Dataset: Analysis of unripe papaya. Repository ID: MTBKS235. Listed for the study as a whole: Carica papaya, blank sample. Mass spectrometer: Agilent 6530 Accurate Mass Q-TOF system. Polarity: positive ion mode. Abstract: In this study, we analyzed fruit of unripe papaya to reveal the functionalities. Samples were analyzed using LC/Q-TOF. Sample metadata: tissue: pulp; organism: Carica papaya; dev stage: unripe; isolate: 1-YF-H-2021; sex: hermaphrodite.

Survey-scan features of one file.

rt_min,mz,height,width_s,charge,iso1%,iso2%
23.34,182.970,1.4e3,4,-,-,-
23.38,214.179,2.0e3,11,-,-,-
23.38,115.075,1.4e3,5,-,-,-
23.39,232.189,2.7e3,5,-,-,-
23.41,182.971,1.3e3,7,-,-,-
23.44,198.942,1.3e3,3,-,-,-
23.46,149.952,1.3e3,13,-,-,-
23.49,223.988,1.8e3,8,-,-,-
23.49,173.151,1.5e3,6,-,-,-
23.50,115.111,4.2e3,7,-,-,-
23.52,182.966,1.3e3,1,-,-,-
23.53,198.938,1.4e3,8,-,-,-
23.56,164.077,1.7e3,6,-,-,-
23.58,128.023,1.3e3,17,-,-,-
23.58,277.083,1.3e3,6,-,-,-
23.66,112.006,2.1e3,121,-,-,-
23.69,221.073,2.5e3,8,-,-,-
23.70,158.967,1.7e3,19,-,-,-
23.72,128.023,1.3e3,6,-,-,-
23.73,182.967,1.4e3,3,-,-,-
23.73,223.987,2.0e3,8,-,-,-
23.75,299.182,2.0e3,5,-,-,-
23.77,163.037,2.7e3,8,-,-,-
23.81,171.148,1.3e3,5,-,-,-
23.82,122.963,1.5e3,11,-,-,-
23.83,223.987,2.0e3,55,-,-,-
23.91,158.968,1.5e3,5,-,-,-
23.94,308.206,4.0e3,5,1,20,-
23.94,256.154,1.9e3,7,-,-,-
23.96,158.966,1.3e3,3,-,-,-
23.96,255.937,1.3e3,26,-,-,-
23.96,291.178,3.0e3,5,-,-,-
24.02,107.070,1.4e3,12,-,-,-
24.06,59.050,2.0e3,13,-,-,-
24.06,182.966,1.3e3,2,-,-,-
24.06,239.250,2.2e3,13,-,-,-
24.07,198.939,1.3e3,7,-,-,-
24.11,168.050,2.7e3,29,-,-,-
24.11,182.968,1.5e3,11,-,-,-
24.19,343.292,2.3e3,5,-,-,-
